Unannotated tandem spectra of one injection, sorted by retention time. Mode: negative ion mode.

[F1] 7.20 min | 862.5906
<peaks>
92.0715  14
213.0140  62
215.9828  100
216.0087  35
287.2760  16
300.8230  14
784.6719  13
</peaks>

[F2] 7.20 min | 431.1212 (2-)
<peaks>
60.6297  4
162.8392  4
171.0557  6
173.0579  50
187.0977  4
199.0375  65
217.5211  17
231.0101  5
231.0752  100
231.1010  5
370.9920  5
390.9911  11
411.0009  11
431.1151  17
</peaks>

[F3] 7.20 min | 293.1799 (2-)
<peaks>
60.6285  2
92.9948  1
96.9591  51
162.8386  1
164.8356  2
178.9921  1
217.5037  5
233.0038  1
244.9828  1
249.1852  1
252.7863  1
252.9871  5
272.9998  5
293.1797  100
</peaks>

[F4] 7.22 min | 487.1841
<peaks>
51.0820  3
73.0397  71
85.0399  7
91.9145  3
173.0580  7
215.7798  20
215.8065  12
259.1066  100
301.7142  4
426.9818  4
428.9645  3
446.9917  4
487.1840  57
</peaks>

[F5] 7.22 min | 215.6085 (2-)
<peaks>
60.9243  3
122.8933  3
125.8725  100
126.8803  7
157.8626  26
159.0425  2
166.9921  4
170.8706  4
182.8599  4
194.9874  7
</peaks>

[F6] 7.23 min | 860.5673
<peaks>
140.0121  17
197.9482  17
219.1090  68
281.2502  64
347.2603  100
365.2664  17
374.7450  13
405.2945  15
534.7625  14
</peaks>

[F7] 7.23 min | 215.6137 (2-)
<peaks>
122.8932  3
125.8724  100
126.8802  7
128.9951  2
157.8625  28
166.9928  4
170.8710  5
182.8598  4
194.9880  7
219.0966  4
</peaks>

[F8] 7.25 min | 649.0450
<peaks>
147.9354  1
149.8152  1
213.0150  3
215.8667  5
215.8931  9
387.0285  2
435.0233  19
580.0477  2
629.0354  3
649.0458  100
</peaks>

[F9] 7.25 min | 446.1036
<peaks>
160.8413  3
162.8386  100
215.8922  4
411.1338  2
446.1036  36
</peaks>

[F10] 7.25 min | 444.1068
<peaks>
160.8416  100
409.1386  3
444.1067  39
</peaks>

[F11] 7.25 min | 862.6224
<peaks>
60.9255  100
164.9592  30
213.0148  68
301.7059  62
437.0408  36
457.4185  33
514.1454  36
650.4505  36
702.2119  69
</peaks>

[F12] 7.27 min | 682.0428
<peaks>
50.0062  4
143.0106  21
160.8416  6
213.0143  39
239.0116  5
392.6718  4
452.9656  8
453.0339  100
465.9744  5
650.0568  11
682.0424  43
</peaks>

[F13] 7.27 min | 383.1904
<peaks>
60.9260  8
83.0492  4
84.9378  12
99.9248  49
100.9326  18
115.9197  21
116.9277  100
302.9875  5
322.9934  7
339.2028  5
342.9836  5
362.9904  10
371.1907  4
383.1894  88
</peaks>

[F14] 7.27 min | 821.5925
<peaks>
60.9228  6
60.9258  8
79.9968  4
84.9441  4
99.0078  100
103.8627  4
275.2027  12
276.2058  6
277.2164  21
278.2225  12
433.0758  5
478.1280  4
568.4318  5
600.8146  5
</peaks>

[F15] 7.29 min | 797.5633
<peaks>
96.9589  6
215.1905  15
215.2165  5
283.2648  100
301.7024  3
513.2928  9
797.5638  49
</peaks>

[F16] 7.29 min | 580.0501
<peaks>
97.1200  1
114.0511  1
247.2736  1
298.7154  1
345.7097  1
347.0272  1
367.0356  9
491.0434  2
540.0481  1
559.0388  1
560.0435  2
580.0502  100
</peaks>

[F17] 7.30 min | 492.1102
<peaks>
110.9969  3
118.1245  3
160.8421  4
162.8395  4
166.8656  4
184.8765  13
202.8430  14
202.8867  16
217.8675  6
220.8533  100
223.9287  3
301.7054  6
456.1334  65
492.1140  8
</peaks>

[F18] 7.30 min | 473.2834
<peaks>
60.9279  2
69.0512  1
123.9071  1
160.8415  2
162.8382  5
184.2237  1
185.8948  1
205.1585  4
215.0568  4
215.0825  19
412.9876  1
452.9807  2
473.2834  100
</peaks>

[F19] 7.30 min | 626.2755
<peaks>
56.9669  3
60.9251  7
60.9283  3
160.8415  100
215.0538  32
215.0799  21
301.7106  7
313.7747  3
341.1328  3
463.4734  3
626.2742  32
</peaks>

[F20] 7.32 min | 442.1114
<peaks>
96.9590  2
158.8462  100
160.8417  4
215.9989  9
407.1419  3
442.1108  36
</peaks>

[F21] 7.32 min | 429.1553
<peaks>
144.8711  4
160.8918  2
161.8934  9
162.8930  100
283.2651  5
341.2164  5
388.9869  4
408.9919  3
409.9991  2
429.1552  77
</peaks>

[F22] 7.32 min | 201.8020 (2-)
<peaks>
141.8675  4
159.8934  5
164.8356  100
166.8327  30
201.8019  81
219.8455  5
</peaks>

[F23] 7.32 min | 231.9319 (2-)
<peaks>
84.9379  23
99.9248  89
100.9327  40
115.9200  54
116.9276  50
127.8695  64
129.9357  32
142.9437  32
143.9515  49
144.9232  24
159.8598  15
175.9414  100
186.9342  49
187.9415  63
</peaks>

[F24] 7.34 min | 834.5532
<peaks>
78.9579  10
217.2613  70
255.2328  62
347.2592  100
365.2678  24
432.7761  10
781.2446  12
</peaks>

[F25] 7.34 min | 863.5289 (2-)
<peaks>
216.2288  100
435.0193  46
629.0363  22
649.0471  17
650.0539  23
682.0460  14
</peaks>

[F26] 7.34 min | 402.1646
<peaks>
99.9248  65
100.9330  7
115.9199  11
116.9281  13
118.8989  78
119.9068  12
125.1607  4
134.8940  10
135.9017  36
141.9359  5
160.8421  8
213.8723  4
366.1869  48
402.1640  100
</peaks>

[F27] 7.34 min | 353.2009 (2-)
<peaks>
60.6757  2
79.9563  2
96.9592  32
102.9476  1
122.9750  2
146.9378  2
216.7056  6
216.7310  2
264.9908  1
266.9866  2
292.9832  2
312.9919  3
332.9943  3
353.2011  100
</peaks>

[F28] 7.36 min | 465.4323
<peaks>
60.9267  1
96.9588  1
125.8724  1
211.1131  1
337.1852  1
424.9897  1
429.9950  1
465.4316  100
</peaks>

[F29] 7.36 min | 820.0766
<peaks>
59.0129  5
78.9579  6
168.0425  9
216.0128  9
216.0378  25
224.0690  4
231.2134  4
275.2023  85
277.2179  100
359.3427  4
502.2940  4
632.9951  5
760.4904  6
820.0799  16
</peaks>

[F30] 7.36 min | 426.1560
<peaks>
96.9589  2
141.8672  3
158.8926  11
159.8934  100
216.0530  12
426.1561  96
</peaks>

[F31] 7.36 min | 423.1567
<peaks>
60.9240  4
156.8943  100
342.9822  2
362.9887  2
379.1685  2
382.9934  3
402.9919  4
423.1568  80
</peaks>

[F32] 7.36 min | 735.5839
<peaks>
60.9194  37
60.9226  100
152.8482  50
268.2624  36
280.9562  36
597.9431  35
661.6506  44
702.2039  75
</peaks>

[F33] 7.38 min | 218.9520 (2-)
<peaks>
125.8722  3
160.8416  100
174.9894  6
178.9926  2
198.9819  2
199.0003  3
201.8346  3
215.5710  6
</peaks>

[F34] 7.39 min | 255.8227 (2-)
<peaks>
201.8346  2
215.3611  3
217.8499  2
219.8454  100
</peaks>

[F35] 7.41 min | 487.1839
<peaks>
60.9233  3
60.9263  5
73.0397  70
85.0399  6
118.0052  2
162.8385  3
162.8934  3
173.0586  9
259.1068  100
302.9863  3
466.9884  3
487.1842  60
</peaks>

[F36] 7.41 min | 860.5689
<peaks>
78.9577  14
111.0935  15
219.1104  66
281.2488  80
347.2588  100
365.2718  18
438.7419  14
460.6790  13
562.9309  14
826.5599  20
</peaks>

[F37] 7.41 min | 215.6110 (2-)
<peaks>
60.7662  3
61.9875  3
116.9948  3
125.8724  100
126.8802  7
153.1287  2
157.8625  26
159.0428  3
166.9923  8
170.8706  5
182.8597  30
194.9876  10
195.0069  3
</peaks>

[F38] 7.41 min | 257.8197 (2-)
<peaks>
219.8455  46
221.8424  100
257.8198  3
</peaks>

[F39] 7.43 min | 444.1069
<peaks>
160.8416  100
409.1371  3
444.1066  34
</peaks>

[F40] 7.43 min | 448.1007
<peaks>
162.8387  7
164.8356  100
411.1354  2
448.1013  37
</peaks>

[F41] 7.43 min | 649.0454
<peaks>
213.0146  3
219.0199  7
313.3392  2
347.0110  2
387.0273  3
435.0237  20
580.0466  2
629.0347  3
649.0461  100
</peaks>

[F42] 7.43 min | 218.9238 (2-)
<peaks>
125.8724  3
158.8926  3
160.8416  100
170.9868  2
174.9896  7
178.9929  4
190.9919  2
198.9816  3
198.9996  4
201.8346  4
</peaks>

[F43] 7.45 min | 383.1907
<peaks>
83.0492  4
84.9377  9
99.9248  47
100.9326  15
115.9198  17
116.9277  100
219.0021  6
314.9882  3
339.2014  3
342.9870  5
353.1805  4
362.9884  3
371.1899  4
383.1900  84
</peaks>

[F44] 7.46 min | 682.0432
<peaks>
55.0225  4
143.0110  21
160.8416  8
213.0145  42
215.9819  39
229.0085  6
291.3487  4
453.0331  100
650.0483  10
682.0406  45
</peaks>

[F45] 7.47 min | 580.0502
<peaks>
60.9280  1
60.9311  1
154.0800  1
215.0543  3
215.0801  10
292.2108  1
347.0291  1
367.0356  9
367.0834  1
473.9781  1
491.0437  1
559.0393  1
560.0438  2
580.0502  100
</peaks>

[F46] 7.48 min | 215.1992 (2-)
<peaks>
122.8936  5
125.8725  100
126.8809  7
128.9954  7
153.1280  5
157.8625  29
159.0424  5
166.9921  15
170.8707  5
182.8594  57
194.9875  26
195.0072  6
197.1183  6
219.1375  6
</peaks>

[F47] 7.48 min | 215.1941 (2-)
<peaks>
61.9872  4
122.8935  7
125.8725  100
126.8804  10
128.9949  9
153.1275  4
157.8626  24
159.0417  5
166.9925  15
170.8707  4
182.8592  46
194.9872  27
195.0067  7
219.1319  4
</peaks>

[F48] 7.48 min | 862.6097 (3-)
<peaks>
435.0151  100
701.7596  87
</peaks>

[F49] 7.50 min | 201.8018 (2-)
<peaks>
141.8677  3
159.8932  11
164.8357  100
166.8327  30
201.8019  84
219.8453  3
</peaks>

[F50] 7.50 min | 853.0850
<peaks>
213.0133  17
215.7693  37
215.7955  100
301.7029  25
610.6915  13
853.0847  53
</peaks>

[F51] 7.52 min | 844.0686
<peaks>
60.9244  99
70.0700  58
85.9054  55
190.1103  58
343.6636  69
653.0360  67
701.5710  58
701.6884  71
844.0573  100
</peaks>

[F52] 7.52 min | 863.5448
<peaks>
60.9264  5
173.0014  5
193.0090  11
213.0144  100
214.0176  6
347.0121  14
367.0185  19
387.0251  13
435.0237  37
436.0275  5
580.0460  14
629.0294  5
650.0535  6
682.0494  5
</peaks>

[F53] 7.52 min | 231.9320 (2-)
<peaks>
84.9379  25
99.9248  88
100.9327  34
115.9197  66
116.9279  38
127.8694  88
129.9355  36
142.9435  35
143.9513  49
159.8593  25
175.9416  100
186.9341  45
187.9418  61
218.6847  22
</peaks>

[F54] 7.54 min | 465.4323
<peaks>
60.9245  4
61.9874  2
96.9590  3
146.9379  2
149.8327  1
218.9255  2
344.9996  2
384.9904  2
410.3494  2
423.8009  2
424.9976  2
430.0011  2
465.4317  100
</peaks>

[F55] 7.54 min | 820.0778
<peaks>
60.9229  47
245.8143  18
275.2028  43
277.2172  58
405.7997  17
592.2380  18
701.8310  20
820.0848  100
</peaks>

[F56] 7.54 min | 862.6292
<peaks>
64.8828  28
213.0144  100
217.8857  27
301.7042  49
304.7238  31
435.0246  33
463.0691  28
782.3926  28
</peaks>

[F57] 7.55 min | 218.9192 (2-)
<peaks>
129.8666  12
154.9921  9
158.8920  10
159.8934  7
160.8416  100
170.9871  13
174.9893  36
175.0369  7
178.9922  16
190.9925  10
198.9818  18
198.9995  21
201.8342  18
202.8869  9
</peaks>

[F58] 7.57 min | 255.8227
<peaks>
219.8455  100
</peaks>

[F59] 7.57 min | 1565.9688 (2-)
<peaks>
109.5265  46
111.4608  44
136.6395  49
157.8741  56
301.6547  100
643.6128  50
702.4976  87
</peaks>

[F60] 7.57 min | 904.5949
<peaks>
78.9580  15
104.0526  9
215.9615  100
255.2339  37
</peaks>

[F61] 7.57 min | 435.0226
<peaks>
215.9517  5
233.0084  1
327.0066  2
347.0107  2
367.0174  1
394.9986  1
415.0223  2
435.0232  100
</peaks>

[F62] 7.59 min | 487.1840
<peaks>
73.0397  78
85.0398  7
89.9000  4
128.8475  3
160.8419  5
173.0582  9
259.1067  100
426.9835  3
487.1834  59
</peaks>

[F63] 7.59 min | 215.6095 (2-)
<peaks>
122.8934  3
125.8724  100
126.8803  7
157.8626  29
159.0421  3
166.9920  5
170.8706  4
182.8595  4
194.9874  8
219.1075  3
</peaks>

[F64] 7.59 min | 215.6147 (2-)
<peaks>
60.9291  3
122.8932  2
125.8724  100
126.8802  7
128.9951  2
157.8625  26
159.0419  3
166.9926  5
170.8707  3
182.8599  4
194.9871  9
</peaks>

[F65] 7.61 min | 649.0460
<peaks>
213.0144  2
215.8884  10
215.9290  2
327.0071  1
347.0142  1
367.0170  2
387.0279  2
435.0235  17
501.0147  2
521.0215  1
541.0236  1
580.0538  2
629.0438  4
649.0464  100
</peaks>

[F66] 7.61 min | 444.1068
<peaks>
60.9248  3
160.8416  100
162.8388  4
409.1389  4
444.1073  34
</peaks>

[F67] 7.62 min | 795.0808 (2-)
<peaks>
59.1824  25
60.5749  41
66.3557  25
73.0045  27
105.4305  25
152.9041  29
209.1945  30
219.0133  100
250.6242  29
703.0275  30
795.0762  82
</peaks>

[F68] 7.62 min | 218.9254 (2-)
<peaks>
129.8663  12
154.9920  7
159.8932  8
160.8416  100
170.9868  13
174.9895  38
175.0376  9
178.9933  22
184.8754  8
190.9919  10
198.9813  14
198.9994  28
201.8345  18
201.8791  10
</peaks>

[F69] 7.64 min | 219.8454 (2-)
<peaks>
129.8665  1
159.8933  1
160.8416  13
161.8562  1
166.8660  1
184.8758  1
201.8349  1
201.8807  1
202.8869  2
219.8455  100
</peaks>

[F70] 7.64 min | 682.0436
<peaks>
56.9333  5
102.0459  4
109.8531  4
143.0107  21
213.0146  29
218.9411  21
453.0339  100
650.0525  8
682.0426  54
</peaks>

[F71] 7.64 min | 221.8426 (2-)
<peaks>
60.7412  1
154.9918  1
161.8938  1
162.8386  20
176.8366  3
184.8764  1
186.8727  1
202.8865  1
203.8324  2
204.8835  1
215.9858  2
216.0112  1
221.8425  100
239.8541  1
</peaks>

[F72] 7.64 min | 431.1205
<peaks>
57.0085  5
60.9242  4
143.0493  4
148.9094  3
171.0562  8
173.0581  40
199.0374  67
231.0089  6
231.0751  100
301.7056  5
350.9881  4
370.9993  4
390.9941  11
411.0059  15
</peaks>

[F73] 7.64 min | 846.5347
<peaks>
60.9198  31
60.9228  59
61.0825  31
260.0903  37
275.2024  63
277.2183  100
303.2331  74
318.3425  33
527.6519  28
549.8223  36
696.7887  30
808.1023  29
810.2342  33
</peaks>

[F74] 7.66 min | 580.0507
<peaks>
60.9290  2
214.8540  1
215.0609  8
215.0875  4
301.7052  2
367.0352  9
491.0430  2
559.0407  2
560.0479  2
567.4625  1
580.0502  100
</peaks>

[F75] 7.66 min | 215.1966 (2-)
<peaks>
60.9241  3
122.8934  4
125.8724  100
126.8804  6
128.9948  2
153.1283  3
157.8627  23
159.0427  3
166.9924  10
170.8702  4
182.8595  12
194.9873  13
195.0066  4
197.1191  2
</peaks>

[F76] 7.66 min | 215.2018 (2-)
<peaks>
122.8937  4
125.8725  100
126.8801  7
128.9954  4
157.8625  27
159.0426  3
166.9928  9
170.8708  4
182.8593  14
186.8980  3
194.9876  16
195.0065  3
197.1185  4
219.1102  6
</peaks>

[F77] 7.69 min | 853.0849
<peaks>
147.0123  13
170.0166  14
216.1586  100
216.1837  28
342.1891  12
848.0655  16
853.0877  72
</peaks>

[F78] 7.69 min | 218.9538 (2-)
<peaks>
129.8665  13
160.8415  100
170.9870  17
174.9894  46
175.0369  11
178.9922  18
190.9919  13
198.9821  23
199.0003  28
201.8355  30
201.8793  12
202.8868  12
215.7699  18
215.7963  31
</peaks>

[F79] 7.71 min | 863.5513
<peaks>
60.9213  49
60.9247  60
124.1217  45
213.0136  100
249.0393  39
259.8546  47
435.0206  58
701.8390  87
</peaks>

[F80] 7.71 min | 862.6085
<peaks>
60.9290  56
60.9322  56
213.0147  100
435.0236  37
668.6747  30
701.7117  31
701.8337  53
</peaks>

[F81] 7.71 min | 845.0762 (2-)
<peaks>
168.3454  2
219.7669  2
223.7409  2
240.4617  2
255.2306  5
347.2599  30
348.2610  5
365.2675  5
375.1738  3
701.6819  5
810.5663  6
811.5712  6
845.0770  100
</peaks>

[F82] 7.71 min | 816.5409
<peaks>
60.9207  73
60.9238  76
65.9768  39
96.9687  63
122.0002  43
140.0116  52
255.2341  100
336.2932  37
589.2526  42
701.6199  53
704.8509  34
</peaks>

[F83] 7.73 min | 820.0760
<peaks>
60.0038  13
60.9318  35
145.8589  13
277.2188  17
347.2595  18
348.2646  27
366.2748  15
712.2608  43
820.0731  100
</peaks>

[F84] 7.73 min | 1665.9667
<peaks>
134.9458  24
148.5450  26
205.7659  23
218.6854  100
451.9919  26
</peaks>

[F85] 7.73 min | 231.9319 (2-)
<peaks>
84.9377  27
99.9248  85
100.9327  33
115.9199  49
116.9278  50
127.8695  66
129.9355  32
142.9434  31
143.9513  49
144.9229  25
159.8593  17
175.9414  100
186.9345  46
187.9416  66
</peaks>

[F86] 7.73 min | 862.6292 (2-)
<peaks>
60.9254  100
69.6346  36
79.6494  32
90.8517  32
105.2936  33
120.8384  32
164.9788  37
213.0145  100
228.9483  36
249.1838  40
647.8415  34
702.5763  62
</peaks>

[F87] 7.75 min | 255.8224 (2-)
<peaks>
217.8503  2
219.8455  100
255.8225  2
</peaks>

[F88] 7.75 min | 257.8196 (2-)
<peaks>
219.8455  48
221.8425  100
257.8192  2
</peaks>

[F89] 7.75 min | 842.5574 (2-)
<peaks>
116.4841  17
140.0110  30
162.3935  21
162.8392  27
185.1551  43
219.0121  100
281.2489  97
478.2926  23
608.9560  21
874.0490  26
</peaks>

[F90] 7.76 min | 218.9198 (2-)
<peaks>
129.8663  9
132.9898  8
142.8978  8
158.8923  9
160.8418  100
170.9866  16
174.9898  46
175.0367  11
178.9930  22
184.8765  9
190.9931  9
198.9814  23
198.9995  27
201.8344  22
</peaks>

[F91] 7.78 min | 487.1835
<peaks>
53.8934  3
73.0397  70
85.0396  8
97.9167  3
100.0449  4
173.0580  12
198.9222  3
259.1069  100
330.0575  3
426.9847  4
447.0013  4
487.1819  61
</peaks>

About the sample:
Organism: Danio rerio
Instrument: Thermo Q Exactive HF-X Orbitrap
This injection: time: 4 weeks; material: muscle; genotype: wild type; method: reversed phase C18, positive/negative switching, lipidomics; chromatography: Reversed phase; ACQUITY UPLC BEH C18 (100 x 2.1mm,1.7um)
Dataset: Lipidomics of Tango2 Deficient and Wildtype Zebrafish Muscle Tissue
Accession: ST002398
